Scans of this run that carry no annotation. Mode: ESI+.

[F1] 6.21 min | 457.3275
# mass | RelativeIntensity [%]
457.3280 | 100
439.1071 | 3
429.2820 | 3
416.3981 | 9
407.2290 | 6
389.3170 | 4
357.1820 | 10
335.1360 | 11
330.9730 | 4
325.9590 | 3
321.0880 | 3
312.9450 | 3
302.2620 | 5
285.1460 | 4
284.1490 | 8
283.1550 | 6
276.9340 | 3
252.8460 | 4
249.9970 | 4
248.8451 | 3
247.1601 | 6
246.1281 | 7
226.8580 | 3
212.9671 | 3
201.9640 | 5
184.8110 | 3
184.1600 | 11
158.9691 | 4
156.1831 | 6
143.0871 | 17
142.1231 | 3
102.0971 | 50
91.1251 | 3
83.9990 | 6
82.9770 | 5
80.9620 | 6

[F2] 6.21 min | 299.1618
# mass | RelativeIntensity [%]
283.0920 | 31
281.0630 | 79
270.9120 | 15
267.1501 | 6
240.8320 | 30
239.9500 | 28
239.0470 | 10
231.2370 | 15
230.8910 | 24
229.0261 | 11
227.0301 | 8
222.8691 | 12
217.2270 | 9
216.0930 | 13
214.0770 | 9
212.9411 | 15
202.1050 | 12
171.0100 | 20
164.9151 | 7
164.0211 | 16
162.8790 | 56
143.1391 | 15
123.1111 | 23
120.9380 | 7
109.0610 | 7
104.9781 | 100
102.0280 | 11
101.0531 | 8
91.0300 | 30
85.0280 | 8
82.9240 | 19
80.9750 | 61
71.0201 | 8
64.9530 | 22
62.9510 | 7
56.9930 | 16

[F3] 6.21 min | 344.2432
# mass | RelativeIntensity [%]
327.1761 | 7
293.9200 | 3
284.2030 | 4
244.2630 | 3
227.9660 | 3
225.8400 | 4
221.0190 | 16
220.0721 | 21
216.1070 | 7
202.9790 | 100
202.0110 | 7
193.1100 | 6
170.1220 | 3
163.9720 | 11
158.9520 | 7
148.9440 | 3
144.9970 | 3
144.0560 | 44
143.1180 | 5
132.9951 | 7
130.0160 | 4
123.0710 | 32
104.0430 | 6
103.0441 | 4
102.1250 | 9
101.0731 | 4
99.1160 | 3
95.0960 | 3
90.9970 | 5
88.9790 | 8
87.0280 | 7
86.1110 | 18
84.1010 | 2
80.9580 | 8
58.9340 | 3
56.9760 | 3

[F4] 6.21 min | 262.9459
# mass | RelativeIntensity [%]
245.2030 | 11
239.9400 | 5
234.9750 | 5
232.9750 | 5
228.1530 | 6
227.1590 | 5
223.1021 | 5
221.1070 | 9
220.0550 | 4
217.1930 | 14
207.0000 | 14
205.0011 | 18
203.7770 | 7
203.0160 | 36
202.0180 | 5
163.0190 | 10
158.1360 | 5
156.0710 | 5
146.9100 | 7
144.9901 | 14
136.9010 | 5
134.9950 | 100
127.0920 | 5
122.0800 | 12
120.9790 | 7
120.1031 | 7
109.0380 | 12
105.0000 | 10
101.0530 | 8
95.0371 | 6
91.0041 | 7
85.9700 | 9
82.9270 | 42
80.9041 | 36
68.8931 | 5
64.9240 | 19

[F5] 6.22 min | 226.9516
# mass | RelativeIntensity [%]
217.9470 | 6
210.2561 | 5
209.8240 | 4
199.9640 | 25
186.0340 | 4
182.0971 | 4
172.1131 | 6
171.1940 | 5
170.8910 | 11
168.8690 | 5
160.1010 | 5
151.1690 | 4
150.0961 | 4
148.8990 | 3
144.9051 | 19
128.1000 | 7
109.0071 | 4
102.1000 | 6
100.9040 | 4
98.9301 | 18
91.9600 | 45
91.0611 | 100
87.9520 | 12
86.9341 | 11
86.0630 | 7
84.0691 | 38
83.0220 | 33
73.9471 | 7
73.0140 | 21
71.0320 | 7
68.9130 | 4
64.9050 | 7
59.9120 | 5
56.9770 | 7
55.9080 | 47
54.9230 | 99

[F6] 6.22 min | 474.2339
# mass | RelativeIntensity [%]
342.2960 | 2
298.2170 | 4
286.0961 | 4
260.0481 | 65
242.0971 | 2
220.0970 | 5
216.1360 | 100
203.0640 | 2
201.9421 | 3
176.1010 | 8
159.0851 | 19
123.1080 | 28
101.9910 | 3
81.0010 | 4

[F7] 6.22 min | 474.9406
# mass | RelativeIntensity [%]
407.0641 | 6
378.9540 | 4
361.2841 | 4
360.9090 | 8
357.0400 | 6
346.7550 | 6
338.9571 | 26
311.0200 | 5
310.6740 | 4
308.8781 | 6
292.8151 | 19
290.7701 | 6
289.0830 | 5
280.8621 | 16
278.7151 | 5
271.0300 | 80
261.1190 | 7
260.1840 | 13
252.8641 | 4
240.9781 | 5
226.8840 | 22
220.8690 | 7
218.9600 | 7
216.1060 | 16
210.9370 | 7
202.9200 | 14
158.9160 | 19
144.9020 | 9
134.9330 | 100
124.1540 | 5
123.1061 | 10
105.0440 | 4
102.0130 | 9
91.0250 | 19
82.9310 | 7
81.0070 | 13

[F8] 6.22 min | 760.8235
# mass | RelativeIntensity [%]
646.3590 | 2
602.6790 | 2
588.6291 | 5
577.1360 | 3
574.9390 | 2
560.5810 | 3
557.1620 | 2
517.1370 | 2
512.5930 | 2
510.8701 | 2
506.5701 | 3
489.0290 | 8
448.5451 | 3
442.8140 | 3
438.8141 | 5
430.8651 | 3
420.8180 | 26
380.7820 | 3
373.2060 | 8
369.0360 | 2
362.8430 | 8
362.3480 | 3
361.0760 | 6
356.9231 | 3
352.9330 | 32
344.8360 | 2
302.8730 | 4
294.9140 | 9
284.8101 | 5
240.7651 | 2
226.9211 | 100
216.9030 | 60
158.9201 | 15
149.0320 | 3
91.0450 | 9
80.9180 | 4

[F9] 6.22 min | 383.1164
# mass | RelativeIntensity [%]
364.9980 | 3
342.8410 | 4
336.9680 | 3
327.0851 | 4
325.1630 | 5
324.7261 | 4
323.0640 | 6
314.9831 | 17
286.9400 | 10
270.9250 | 5
268.9141 | 6
266.9570 | 5
264.9390 | 4
263.0061 | 3
260.0150 | 21
256.9050 | 3
254.9210 | 3
248.9810 | 3
246.8661 | 11
244.9841 | 6
242.7781 | 3
241.9870 | 89
234.0130 | 4
231.1410 | 3
216.0200 | 41
208.8980 | 3
206.9700 | 4
203.1130 | 100
188.9640 | 11
179.0180 | 4
134.9690 | 21
126.1020 | 20
120.9370 | 5
90.9481 | 4
82.9051 | 5
80.8930 | 12

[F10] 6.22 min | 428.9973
# mass | RelativeIntensity [%]
370.7750 | 14
361.0050 | 11
358.9890 | 100
341.0830 | 13
324.9260 | 10
310.9550 | 17
308.9450 | 12
302.7440 | 8
292.8240 | 54
250.1690 | 9
248.9830 | 17
244.9101 | 12
243.1300 | 8
240.9300 | 90
235.0550 | 14
226.9980 | 9
224.9960 | 31
216.1661 | 12
208.8060 | 11
202.9890 | 11
202.0740 | 17
190.9420 | 10
185.0260 | 9
173.0510 | 24
167.0190 | 14
158.9300 | 21
149.0060 | 22
134.9970 | 10
123.0400 | 10
104.9820 | 54
102.0770 | 9
99.0110 | 94
91.0210 | 38
80.9370 | 16
74.9500 | 8
73.0020 | 23

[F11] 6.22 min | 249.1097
# mass | RelativeIntensity [%]
232.1480 | 35
226.9300 | 8
222.0980 | 9
208.0671 | 4
205.9221 | 5
204.1490 | 17
202.0390 | 100
193.9350 | 10
162.0470 | 12
161.1360 | 4
159.0491 | 33
145.0540 | 69
143.0270 | 24
133.8731 | 8
127.9820 | 8
125.9491 | 6
124.0090 | 5
123.1020 | 45
119.9411 | 5
119.0020 | 7
117.9800 | 4
115.0840 | 13
107.1381 | 6
101.0720 | 19
99.0550 | 57
94.9660 | 17
90.9031 | 14
88.1221 | 11
86.9740 | 8
86.1210 | 4
84.0480 | 60
80.9771 | 46
66.9430 | 6
59.0430 | 12
56.9631 | 12
54.9490 | 12

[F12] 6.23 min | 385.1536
# mass | RelativeIntensity [%]
329.2950 | 13
328.8140 | 21
319.0530 | 13
300.9790 | 41
298.8680 | 22
298.0980 | 16
296.9840 | 13
291.0050 | 14
282.8850 | 13
271.2270 | 13
270.7900 | 29
250.8980 | 41
249.0080 | 12
245.9260 | 41
241.0940 | 41
240.1370 | 17
239.1510 | 26
228.9390 | 15
227.9781 | 16
227.0510 | 100
226.0590 | 22
225.0401 | 85
223.1970 | 49
221.1180 | 37
193.1160 | 18
191.1140 | 43
173.9680 | 13
166.9610 | 24
162.0750 | 17
149.0790 | 27
142.9821 | 49
134.9901 | 67
123.0950 | 35
102.0700 | 33
91.1000 | 38
80.9751 | 43

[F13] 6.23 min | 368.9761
# mass | RelativeIntensity [%]
327.0660 | 20
322.8320 | 3
310.6711 | 2
308.9651 | 3
301.2751 | 9
300.8660 | 12
299.0431 | 100
298.2220 | 3
283.0560 | 7
281.0110 | 18
257.0921 | 2
250.9700 | 3
248.9720 | 4
242.8521 | 8
241.0360 | 3
232.9910 | 10
230.7890 | 3
225.0380 | 8
191.0190 | 3
184.8540 | 3
174.9420 | 4
172.9951 | 4
169.1170 | 2
167.8830 | 3
167.0350 | 83
166.1750 | 2
164.0200 | 2
158.8090 | 3
148.9780 | 89
134.9340 | 3
104.9491 | 15
96.9320 | 9
90.9390 | 10
82.8810 | 5
80.8990 | 3
73.0080 | 6

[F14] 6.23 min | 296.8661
# mass | RelativeIntensity [%]
283.0520 | 28
281.3311 | 3
280.9741 | 9
279.0330 | 4
269.2590 | 3
268.8000 | 6
267.0090 | 6
256.0680 | 3
253.1271 | 3
246.7821 | 7
239.0640 | 3
230.9841 | 4
229.0060 | 16
228.0901 | 4
226.9921 | 100
226.0251 | 19
225.1240 | 33
210.9310 | 3
190.9901 | 5
176.9090 | 3
171.2210 | 3
170.8591 | 22
160.9411 | 49
158.8831 | 5
150.9380 | 3
93.0570 | 15
91.9290 | 4
91.0281 | 65
89.0601 | 4
82.9430 | 11
80.9430 | 43
78.9840 | 4
74.9530 | 10
74.0080 | 4
73.0490 | 21
54.8910 | 11

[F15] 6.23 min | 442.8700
# mass | RelativeIntensity [%]
402.6891 | 8
392.7731 | 8
384.9431 | 8
382.9720 | 6
355.0480 | 10
342.9960 | 7
336.7300 | 7
335.7430 | 6
335.2840 | 10
324.9240 | 9
306.9360 | 19
303.0701 | 5
299.0000 | 19
285.1671 | 10
280.8620 | 6
266.7630 | 6
256.8971 | 6
249.0450 | 46
239.0590 | 100
226.8960 | 9
221.0800 | 48
216.0900 | 8
202.2100 | 6
190.9760 | 14
170.9771 | 60
167.0530 | 8
158.9160 | 35
148.9770 | 18
134.8900 | 6
124.1030 | 7
123.1420 | 13
102.0630 | 13
90.9330 | 54
82.9251 | 7
80.9130 | 12
72.9620 | 9

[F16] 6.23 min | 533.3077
# mass | RelativeIntensity [%]
515.3201 | 4
486.3920 | 3
465.2620 | 5
433.1470 | 12
415.1521 | 5
391.3450 | 3
369.2231 | 6
368.8110 | 4
358.7510 | 4
329.3170 | 7
328.9590 | 6
302.2740 | 9
301.9510 | 5
299.0261 | 25
295.0830 | 8
284.8141 | 3
281.0610 | 7
239.0950 | 54
231.0041 | 8
227.2350 | 9
226.8690 | 4
225.0410 | 48
221.0240 | 46
216.9461 | 4
184.1390 | 15
167.0360 | 22
166.0991 | 3
148.8610 | 16
134.9481 | 4
128.0840 | 5
123.0980 | 15
102.9730 | 3
102.0930 | 100
90.9490 | 13
81.0290 | 10
73.0070 | 6

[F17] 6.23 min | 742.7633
# mass | RelativeIntensity [%]
607.2971 | 7
556.6910 | 12
553.5780 | 7
538.8030 | 13
530.4980 | 11
515.1210 | 16
510.9360 | 12
502.8180 | 10
488.9070 | 10
471.1351 | 8
470.6950 | 15
440.9470 | 10
430.7171 | 7
422.9921 | 18
420.8830 | 22
413.0641 | 26
410.7771 | 21
393.1860 | 7
386.7891 | 12
358.9600 | 10
354.7900 | 11
352.9460 | 10
350.8110 | 10
345.1081 | 25
343.0470 | 11
334.8450 | 17
314.8421 | 7
298.8930 | 14
285.0530 | 13
276.7861 | 12
266.8461 | 14
226.9441 | 80
218.9480 | 33
216.9180 | 100
208.8771 | 9
135.0000 | 9

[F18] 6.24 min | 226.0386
# mass | RelativeIntensity [%]
210.9301 | 2
209.1100 | 3
207.0931 | 2
196.9820 | 2
164.9500 | 2
147.0260 | 8
136.9750 | 2
116.9670 | 9
105.0370 | 100
99.0360 | 3
97.0181 | 2
95.1060 | 3
81.0831 | 31
79.0640 | 13
69.0030 | 4
62.9161 | 4
57.0030 | 3
54.9571 | 74

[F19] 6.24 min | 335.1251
# mass | RelativeIntensity [%]
278.1861 | 9
277.8130 | 10
267.9540 | 24
259.9770 | 9
250.9530 | 14
241.9921 | 11
240.2080 | 10
239.8730 | 15
235.8871 | 14
234.0461 | 14
219.9710 | 13
217.9750 | 27
215.9540 | 12
214.0150 | 30
212.8670 | 23
210.0010 | 100
203.9450 | 22
201.9150 | 21
200.1481 | 32
199.7900 | 67
188.8350 | 13
184.1600 | 15
182.1351 | 36
174.9911 | 11
162.0161 | 14
150.9571 | 10
150.0550 | 15
140.8921 | 14
135.0841 | 11
123.0901 | 28
102.1291 | 17
95.0420 | 11
90.9790 | 28
89.0600 | 12
82.9410 | 18
80.9781 | 51

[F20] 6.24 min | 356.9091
# mass | RelativeIntensity [%]
324.2430 | 6
311.0981 | 4
306.6790 | 4
299.0830 | 8
298.7360 | 9
288.9720 | 28
286.9750 | 14
270.7920 | 4
250.1990 | 41
244.9350 | 4
242.0650 | 5
240.9760 | 9
230.8900 | 11
222.8250 | 4
220.9321 | 98
216.1330 | 73
202.1390 | 40
184.1480 | 10
176.0740 | 4
171.0500 | 4
162.9460 | 10
159.0160 | 32
156.0210 | 4
145.0050 | 6
143.0611 | 50
140.1660 | 4
123.1080 | 40
115.0161 | 7
105.0930 | 12
102.0460 | 11
99.0100 | 7
90.9540 | 100
87.8640 | 5
84.1111 | 9
80.9770 | 36
73.0550 | 9

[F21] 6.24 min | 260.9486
# mass | RelativeIntensity [%]
242.9751 | 15
218.9900 | 7
216.8020 | 5
216.0431 | 3
215.0450 | 7
203.0180 | 7
200.9731 | 4
192.8541 | 4
176.9590 | 6
175.0710 | 3
166.9941 | 3
163.1350 | 2
161.1030 | 5
159.9380 | 6
158.9430 | 8
155.0140 | 3
148.9760 | 5
146.9591 | 2
142.9351 | 3
141.0880 | 4
135.0100 | 100
126.1010 | 3
120.9170 | 3
120.1350 | 2
119.0270 | 2
116.9210 | 2
104.9891 | 6
103.0380 | 3
95.0361 | 4
90.9420 | 7
83.0021 | 10
80.9741 | 95
68.9720 | 3
64.9240 | 5
56.9881 | 3

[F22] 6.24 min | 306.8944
# mass | RelativeIntensity [%]
288.9430 | 7
278.7041 | 4
271.0630 | 3
265.0920 | 4
256.9761 | 4
248.9651 | 28
247.2151 | 4
246.8760 | 4
239.0250 | 9
228.9930 | 4
220.8531 | 3
201.9460 | 4
193.0201 | 4
191.0280 | 14
188.8470 | 3
170.9541 | 92
168.9861 | 3
166.0660 | 11
164.9130 | 3
164.0541 | 7
162.9401 | 5
159.0870 | 4
149.0800 | 3
144.9961 | 3
143.1220 | 3
140.9900 | 6
134.9890 | 4
123.1620 | 8
120.0260 | 4
102.0130 | 8
98.9720 | 9
90.9351 | 100
84.0080 | 3
83.0160 | 6
80.9370 | 9
62.9250 | 4

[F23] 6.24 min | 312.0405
# mass | RelativeIntensity [%]
294.1370 | 3
283.7800 | 4
271.9120 | 2
264.7021 | 3
264.0891 | 31
261.8160 | 3
252.7630 | 3
243.9600 | 6
242.1920 | 2
240.0810 | 42
239.1280 | 18
235.9510 | 4
226.0311 | 28
225.0460 | 11
224.0980 | 4
221.9711 | 33
221.0180 | 22
217.9780 | 3
215.9671 | 4
202.1750 | 3
194.9950 | 3
190.1040 | 6
186.0240 | 2
176.0560 | 100
170.9481 | 2
168.0160 | 4
164.0720 | 5
158.8940 | 3
108.0130 | 8
90.9970 | 23
86.0420 | 10
80.9680 | 12
73.9900 | 2
73.0570 | 11

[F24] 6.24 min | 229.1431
# mass | RelativeIntensity [%]
210.9921 | 4
200.9420 | 3
183.0961 | 3
161.0400 | 8
150.9900 | 6
145.0250 | 4
142.0170 | 6
141.0390 | 2
133.0401 | 2
129.0080 | 2
115.0740 | 5
114.0970 | 11
113.0670 | 2
110.9970 | 4
109.0170 | 3
108.0321 | 11
105.1261 | 3
100.0800 | 100
92.9700 | 7
90.9510 | 17
89.1241 | 4
88.0541 | 9
84.9230 | 2
84.0491 | 3
83.0330 | 4
80.9100 | 10
74.0320 | 4
72.9851 | 4
71.0451 | 4
70.0941 | 10
69.0360 | 22
66.9370 | 3
56.9721 | 5
54.9650 | 10

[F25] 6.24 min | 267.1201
# mass | RelativeIntensity [%]
249.2650 | 5
248.8780 | 6
244.1570 | 14
225.0440 | 17
221.1570 | 9
212.7731 | 5
211.1120 | 8
209.0720 | 15
207.1620 | 7
203.0260 | 6
198.9480 | 15
188.9280 | 14
179.0400 | 13
178.0420 | 6
169.1270 | 7
164.9810 | 8
151.0350 | 10
149.0950 | 10
144.9440 | 6
140.8870 | 26
137.0630 | 7
135.0601 | 5
123.0910 | 10
100.9380 | 5
98.9440 | 18
94.9830 | 7
90.9351 | 6
89.0360 | 10
84.9771 | 19
82.9100 | 44
80.9010 | 100
74.0571 | 6
68.9690 | 7
64.9940 | 8
62.9280 | 5
56.9440 | 15

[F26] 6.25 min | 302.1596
# mass | RelativeIntensity [%]
242.9520 | 2
202.0831 | 23
184.1080 | 2
176.0480 | 6
162.0621 | 6
145.0051 | 5
140.1291 | 2
128.1140 | 5
123.1100 | 39
102.0831 | 100
99.0500 | 11
95.0441 | 2
87.0940 | 3
86.1121 | 6
84.0731 | 4
80.9960 | 9
62.0000 | 6
57.9870 | 11

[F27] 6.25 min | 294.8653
# mass | RelativeIntensity [%]
226.9960 | 12
224.9910 | 56
216.0810 | 2
202.0750 | 3
158.8860 | 24
123.0200 | 3
102.0830 | 3
91.0031 | 100
80.9840 | 3
73.0130 | 13

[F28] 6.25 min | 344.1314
# mass | RelativeIntensity [%]
327.3920 | 4
327.0240 | 5
298.1900 | 3
244.1811 | 5
226.0570 | 10
222.1420 | 3
220.8930 | 5
220.0630 | 7
218.0450 | 4
216.0571 | 6
208.8751 | 3
203.0531 | 100
202.0950 | 6
193.1931 | 4
170.0240 | 4
163.8241 | 4
158.9630 | 8
149.9400 | 3
144.1440 | 46
143.0871 | 5
135.0220 | 3
133.0020 | 3
123.0831 | 26
112.0600 | 3
103.1210 | 3
102.0321 | 8
100.9660 | 3
99.0350 | 2
92.0761 | 2
90.9900 | 12
89.0200 | 6
86.0981 | 17
80.9880 | 13
72.9730 | 2
58.9560 | 3
56.9841 | 3

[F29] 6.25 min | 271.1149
# mass | RelativeIntensity [%]
242.9680 | 5
229.0251 | 6
220.9210 | 7
213.0391 | 2
203.1010 | 7
202.0121 | 5
200.9390 | 2
189.0480 | 3
164.8960 | 3
158.0180 | 4
144.9970 | 6
142.1310 | 4
134.9850 | 100
123.1060 | 6
116.9390 | 9
104.8951 | 40
103.0220 | 2
102.0890 | 5
98.9800 | 2
90.8921 | 5
88.0350 | 3
82.9870 | 7
80.9611 | 8
71.0621 | 2
58.0511 | 4
56.9840 | 5

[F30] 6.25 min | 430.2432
# mass | RelativeIntensity [%]
414.0020 | 4
345.9880 | 4
332.2400 | 5
310.1000 | 4
300.3410 | 4
244.2210 | 4
243.0980 | 8
241.9500 | 5
227.9680 | 41
226.8730 | 35
218.1461 | 83
217.7820 | 10
217.1001 | 83
216.0970 | 100
209.1921 | 4
202.1270 | 5
178.0860 | 4
177.0641 | 13
176.0871 | 18
161.1780 | 9
159.9800 | 28
158.9730 | 52
143.1570 | 5
133.0540 | 13
124.1111 | 20
119.0720 | 7
114.9920 | 8
102.1360 | 12
99.0481 | 9
95.1191 | 4
91.9620 | 13
90.9641 | 35
89.0551 | 16
84.0240 | 4
80.9940 | 10
66.9390 | 4

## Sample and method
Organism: Homo sapiens
MS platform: Orbitrap Eclipse
Sample: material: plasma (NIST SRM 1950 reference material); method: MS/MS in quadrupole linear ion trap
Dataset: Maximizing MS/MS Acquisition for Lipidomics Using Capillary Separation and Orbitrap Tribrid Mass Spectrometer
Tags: lipidomics, nanoLC, tribrid instrument
